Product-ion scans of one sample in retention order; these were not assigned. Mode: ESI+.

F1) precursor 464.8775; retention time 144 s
<pre>
233.974|183,
248.821|164,
296.841|253,
301.907|160,
308.087|230,
325.871|168,
328.919|222,
332.869|467,
348.147|257,
350.881|465,
350.919|201,
356.322|220,
356.803|224,
357.803|338,
360.372|220,
368.887|398,
374.818|172,
375.823|388,
386.202|193,
386.880|253,
387.955|237,
392.841|641,
399.851|245,
410.847|311,
418.327|164,
428.849|689,
429.859|199,
430.856|255,
436.861|185,
440.144|216,
446.863|1000,
448.866|199,
449.833|164,
462.743|168,
463.196|361,
464.877|515
</pre>

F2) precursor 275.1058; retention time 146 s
<pre>
143.070|216,
146.076|248,
147.060|255,
148.050|161,
156.079|742,
170.057|290,
184.076|884,
202.088|1000,
203.085|216,
210.908|271,
210.988|232,
212.914|155,
214.920|110,
216.948|226,
216.991|194,
217.952|94,
229.075|239,
230.928|223,
231.119|303,
231.179|255,
234.950|606,
240.915|100,
250.716|123,
251.253|68,
252.963|264,
257.044|284,
257.957|39,
258.068|219,
266.956|581,
273.171|590,
275.109|952
</pre>

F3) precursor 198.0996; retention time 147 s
<pre>
89.061|1000,
95.089|659,
133.086|546,
137.042|852,
157.087|449,
174.984|392,
175.091|665,
179.992|449,
183.789|551,
187.030|182,
193.057|602,
194.994|631,
195.067|477
</pre>

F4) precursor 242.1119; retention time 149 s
<pre>
153.000|546,
159.100|59,
172.044|578,
176.077|795,
181.076|357,
195.037|351,
203.060|330,
205.918|276,
207.105|562,
207.147|503,
220.107|1000,
223.048|443,
231.935|562,
234.137|135,
237.050|351,
239.019|389,
239.065|427,
239.945|427
</pre>

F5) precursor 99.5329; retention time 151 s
<pre>
79.018|60,
81.057|36,
88.023|812,
88.932|36,
97.029|1000
</pre>

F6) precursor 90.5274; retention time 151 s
<pre>
79.018|438,
88.022|1000,
88.175|273
</pre>

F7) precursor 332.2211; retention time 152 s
<pre>
86.100|96,
129.108|157,
132.098|163,
157.083|199,
171.152|326,
171.963|176,
173.126|1000,
174.142|162,
193.061|104,
199.141|264,
200.149|130,
201.125|810,
213.159|121,
214.168|94,
240.147|91,
240.889|89,
243.745|185,
258.899|149,
259.894|137,
268.897|170,
273.169|118,
274.982|111,
276.925|155,
284.864|127,
292.131|85,
294.920|323,
295.112|140,
302.865|115,
308.916|248,
308.973|97,
312.931|534,
313.105|83,
313.940|157,
314.198|99,
314.922|138,
316.918|176
</pre>

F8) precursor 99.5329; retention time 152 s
<pre>
79.019|1000,
88.024|895,
91.027|257,
97.028|484
</pre>

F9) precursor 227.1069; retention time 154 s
<pre>
139.055|6,
161.066|68,
163.029|11,
163.064|5,
174.073|10,
181.044|5,
183.080|75,
184.969|5,
189.042|19,
205.092|133,
207.054|30,
219.080|10,
225.066|15,
227.105|1000
</pre>

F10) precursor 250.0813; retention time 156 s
<pre>
115.077|286,
125.021|251,
172.147|132,
186.922|223,
191.106|890,
192.107|456,
194.911|154,
194.922|198,
195.914|346,
204.930|63,
212.919|296,
213.115|189,
214.923|292,
215.950|271,
216.926|233,
220.067|60,
221.922|201,
230.929|1000,
232.917|280,
234.952|349,
239.935|469,
240.763|88,
240.949|258,
248.084|208
</pre>

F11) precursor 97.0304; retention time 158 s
<pre>
78.999|592,
90.521|1000
</pre>

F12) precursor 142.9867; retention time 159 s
<pre>
84.963|781,
102.959|335,
102.970|504,
111.040|460,
120.028|706,
120.098|259,
124.973|571,
126.009|527,
133.982|1000,
134.976|589,
138.987|433
</pre>

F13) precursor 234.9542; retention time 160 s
<pre>
112.991|120,
189.042|103,
191.062|52,
193.947|100,
198.042|106,
198.935|156,
207.031|101,
207.053|75,
211.950|132,
216.941|186,
217.115|130,
217.146|81,
218.938|95,
230.932|106,
234.951|1000
</pre>

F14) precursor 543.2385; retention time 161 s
<pre>
167.074|29,
203.066|24,
233.069|117,
249.117|31,
251.078|68,
277.097|110,
303.107|71,
356.802|28,
361.883|28,
404.158|35,
409.182|25,
410.837|43,
420.842|28,
421.142|25,
428.860|27,
429.849|37,
437.860|28,
438.772|25,
446.867|31,
446.914|25,
453.206|53,
455.052|47,
497.227|1000,
498.228|210,
498.982|34,
499.239|41,
504.331|38,
508.870|28,
509.998|25,
510.237|33,
523.297|27,
528.562|35,
528.596|43,
537.248|33,
541.615|30,
543.233|57
</pre>

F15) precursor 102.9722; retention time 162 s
<pre>
79.019|191,
84.961|1000,
97.027|385,
102.973|364
</pre>

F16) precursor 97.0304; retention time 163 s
<pre>
79.000|1000
</pre>

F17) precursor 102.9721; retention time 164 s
<pre>
84.961|798,
88.005|280,
88.022|852,
97.034|441,
99.025|247,
100.035|220,
102.970|1000
</pre>

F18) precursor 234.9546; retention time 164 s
<pre>
145.018|36,
172.141|74,
173.103|52,
189.053|46,
191.056|56,
198.926|42,
199.966|51,
207.054|125,
209.068|57,
212.991|42,
217.077|49,
217.105|106,
219.051|93,
219.101|50,
223.080|98,
225.067|63,
227.079|81,
233.070|56,
234.954|1000
</pre>

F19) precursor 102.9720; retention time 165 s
<pre>
79.020|63,
84.959|1000,
85.021|73
</pre>

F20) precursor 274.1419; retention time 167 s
<pre>
89.062|712,
98.977|378,
192.994|215,
193.028|305,
193.068|790,
202.112|683,
202.958|605,
203.096|275,
209.026|468,
220.880|485,
227.024|227,
230.931|227,
234.947|918,
236.955|369,
237.093|163,
245.036|258,
248.935|352,
250.931|279,
254.959|215,
255.071|305,
257.042|395,
263.108|270,
264.101|301,
272.134|442,
274.141|1000
</pre>

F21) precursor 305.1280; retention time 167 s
<pre>
157.091|135,
182.051|152,
189.048|30,
207.055|97,
214.141|107,
223.049|135,
225.064|84,
227.077|142,
230.932|125,
232.056|82,
233.073|263,
239.935|113,
251.078|269,
252.088|71,
266.832|27,
267.123|117,
277.093|405,
278.101|71,
278.929|51,
279.259|38,
280.806|48,
282.123|1000,
283.128|117,
284.113|156,
289.109|42,
295.059|76,
298.679|42,
303.116|186
</pre>

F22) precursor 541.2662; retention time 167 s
<pre>
129.104|58,
155.084|34,
181.051|52,
228.098|38,
229.948|45,
239.960|38,
255.845|41,
291.949|43,
311.880|40,
314.838|41,
323.114|33,
338.887|36,
352.383|42,
364.934|32,
375.413|40,
375.996|37,
389.957|45,
413.083|34,
414.848|43,
416.817|50,
427.749|43,
428.856|38,
446.870|33,
457.061|35,
464.874|64,
465.207|41,
466.226|52,
470.970|39,
475.827|36,
480.471|34,
481.813|47,
494.820|40,
530.778|56,
536.272|35,
539.266|131,
541.264|1000
</pre>

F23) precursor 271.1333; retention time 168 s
<pre>
103.051|47,
157.087|92,
188.130|75,
189.049|45,
198.944|63,
203.051|37,
211.044|33,
216.941|60,
225.967|34,
227.097|67,
230.923|55,
231.943|69,
234.951|364,
235.960|95,
249.029|20,
249.123|216,
249.949|13,
250.763|14,
251.085|30,
252.964|217,
253.016|75,
253.097|52,
253.965|70,
255.155|47,
271.132|1000
</pre>

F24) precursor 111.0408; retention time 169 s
<pre>
79.016|532,
88.025|1000,
90.931|161,
109.032|520,
111.043|407
</pre>

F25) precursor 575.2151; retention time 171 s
<pre>
153.093|33,
161.099|53,
178.063|31,
211.064|28,
215.124|35,
216.070|29,
221.162|29,
293.908|28,
297.113|36,
301.914|51,
310.908|48,
362.375|32,
400.394|27,
405.072|27,
429.852|33,
450.219|25,
458.823|35,
496.132|29,
497.062|34,
502.778|39,
510.043|31,
510.191|28,
513.457|35,
515.667|26,
525.452|49,
534.271|32,
539.435|30,
550.800|32,
567.601|33,
571.338|27,
571.492|28,
572.328|231,
572.409|30,
573.202|51,
573.329|75,
575.212|1000
</pre>

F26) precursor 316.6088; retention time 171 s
<pre>
98.975|199,
144.082|162,
146.991|179,
159.090|365,
161.054|148,
170.067|149,
181.065|157,
181.082|175,
182.048|127,
189.012|135,
191.073|210,
200.042|186,
203.913|208,
205.084|184,
209.921|136,
219.100|310,
225.014|159,
232.023|199,
249.010|146,
251.908|188,
254.006|118,
267.905|242,
270.837|125,
271.046|229,
277.065|183,
279.172|151,
280.874|116,
285.071|136,
298.921|149,
301.151|218,
305.100|1000,
306.078|179,
308.912|136,
314.106|162,
314.919|192,
315.035|155
</pre>

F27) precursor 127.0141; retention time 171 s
<pre>
87.029|746,
89.961|570,
91.960|560,
102.971|425,
105.039|1000
</pre>

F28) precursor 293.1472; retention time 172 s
<pre>
89.058|28,
102.056|18,
123.114|15,
139.034|16,
157.086|31,
158.089|18,
161.071|21,
177.115|29,
181.050|43,
182.051|14,
183.077|16,
189.043|38,
205.089|25,
207.054|25,
218.095|60,
218.892|21,
219.029|15,
227.111|21,
233.074|40,
237.023|27,
238.020|20,
240.105|16,
242.962|14,
248.944|18,
249.124|38,
254.048|18,
256.076|16,
257.087|15,
260.915|17,
271.130|148,
271.920|32,
273.135|19,
277.088|43,
278.931|20,
286.154|20,
293.144|1000
</pre>

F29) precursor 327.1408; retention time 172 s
<pre>
83.048|88,
100.989|78,
127.111|61,
139.072|66,
187.023|79,
189.041|85,
201.005|60,
202.062|80,
207.052|64,
233.069|223,
251.078|128,
252.879|82,
270.035|64,
271.069|84,
275.157|86,
276.912|104,
276.950|94,
277.091|160,
278.057|72,
280.902|105,
281.109|82,
282.934|54,
284.774|99,
302.955|66,
304.136|1000,
304.954|56,
305.118|91,
307.048|86,
311.941|60,
314.092|98,
317.088|79,
319.900|71,
321.132|96,
325.276|58
</pre>

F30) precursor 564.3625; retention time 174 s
<pre>
127.041|221,
131.073|216,
133.088|424,
177.116|221,
311.090|216,
343.127|307,
350.901|272,
357.794|237,
357.853|240,
388.436|229,
388.902|293,
389.106|221,
389.430|205,
404.445|301,
429.287|208,
430.319|256,
440.500|245,
447.682|267,
449.175|232,
450.893|301,
458.821|232,
469.818|248,
476.533|240,
479.843|243,
492.781|259,
506.976|203,
512.134|240,
514.909|267,
522.199|307,
529.237|256,
533.060|288,
536.513|501,
539.120|269,
547.330|483,
548.337|387,
564.359|1000
</pre>

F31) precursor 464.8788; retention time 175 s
<pre>
109.029|144,
137.084|148,
147.064|172,
237.088|195,
242.898|199,
249.170|182,
275.873|146,
301.125|146,
314.855|372,
316.174|155,
325.854|148,
329.822|164,
330.888|181,
332.845|144,
338.892|237,
350.880|186,
364.784|170,
368.888|454,
372.872|161,
374.816|179,
386.884|188,
390.888|141,
392.833|467,
422.168|181,
425.888|151,
428.843|467,
429.860|166,
435.856|190,
436.492|219,
441.684|179,
446.866|529,
447.868|325,
448.867|223,
462.261|190,
463.140|186,
464.875|1000
</pre>

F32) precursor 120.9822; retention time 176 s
<pre>
84.960|1000,
102.972|736,
103.012|87,
120.980|387
</pre>

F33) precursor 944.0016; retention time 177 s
<pre>
138.906|14,
157.085|103,
182.087|39,
329.008|60,
376.212|11,
446.867|39,
563.284|13,
587.229|29,
597.982|29,
631.202|34,
644.221|26,
658.718|45,
673.366|22,
696.710|44,
727.211|19,
736.690|42,
743.733|56,
746.204|29,
757.148|33,
759.912|12,
780.647|40,
793.724|60,
813.691|34,
820.708|26,
826.367|22,
848.061|19,
880.781|13,
889.121|39,
898.669|28,
898.979|33,
919.935|35,
925.134|29,
930.444|12,
940.069|43,
940.322|12,
943.996|1000
</pre>

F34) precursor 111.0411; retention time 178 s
<pre>
74.976|429,
79.012|566,
88.024|1000,
96.010|673,
97.031|790,
102.031|512,
109.035|498
</pre>

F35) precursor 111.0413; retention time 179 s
<pre>
82.022|211,
88.024|1000,
96.011|266,
97.030|781,
99.014|334,
100.029|504
</pre>

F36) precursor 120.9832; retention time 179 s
<pre>
84.961|1000,
85.955|47,
101.041|86,
102.015|84,
102.972|652,
103.975|75,
104.011|43,
120.983|451
</pre>

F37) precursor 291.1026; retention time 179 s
<pre>
137.061|105,
150.056|114,
153.025|122,
157.084|1000,
157.173|60,
158.089|86,
181.048|98,
189.046|95,
201.010|103,
207.881|114,
208.877|144,
217.918|164,
221.205|45,
226.899|147,
239.890|76,
242.891|135,
245.071|35,
251.079|74,
251.925|169,
254.910|99,
255.910|92,
260.910|77,
267.053|49,
269.917|138,
270.184|54,
282.084|146,
282.705|54,
289.162|122
</pre>

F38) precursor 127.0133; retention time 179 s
<pre>
87.028|867,
101.017|600,
104.036|1000,
105.018|808,
115.013|683,
117.105|442,
118.009|650,
118.029|617,
123.049|975,
127.015|992
</pre>

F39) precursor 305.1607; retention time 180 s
<pre>
137.066|73,
158.841|18,
162.990|69,
181.048|84,
195.020|53,
210.071|80,
211.066|71,
213.880|64,
213.955|55,
216.041|46,
218.044|95,
222.886|99,
229.079|53,
235.149|78,
243.873|57,
245.151|83,
249.944|58,
251.094|77,
256.879|84,
260.911|80,
268.915|99,
269.917|34,
280.903|73,
282.075|58,
286.925|63,
287.036|45,
288.927|43,
297.897|74,
298.003|94,
303.115|75,
303.149|81,
305.157|1000
</pre>

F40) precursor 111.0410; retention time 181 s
<pre>
79.021|383,
87.004|348,
88.024|1000,
97.029|997,
100.033|715,
108.973|123
</pre>

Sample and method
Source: Homo sapiens
Mass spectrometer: maXis
Study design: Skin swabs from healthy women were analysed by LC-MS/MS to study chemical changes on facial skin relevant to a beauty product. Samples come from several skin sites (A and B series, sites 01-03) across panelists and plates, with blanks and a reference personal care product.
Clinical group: healthy
Method: C18 reverse phase, ESI positive, maXis
Extract: ethanol-water 1:1
Material: facial skin swab
Dataset: Shiseido skin samples
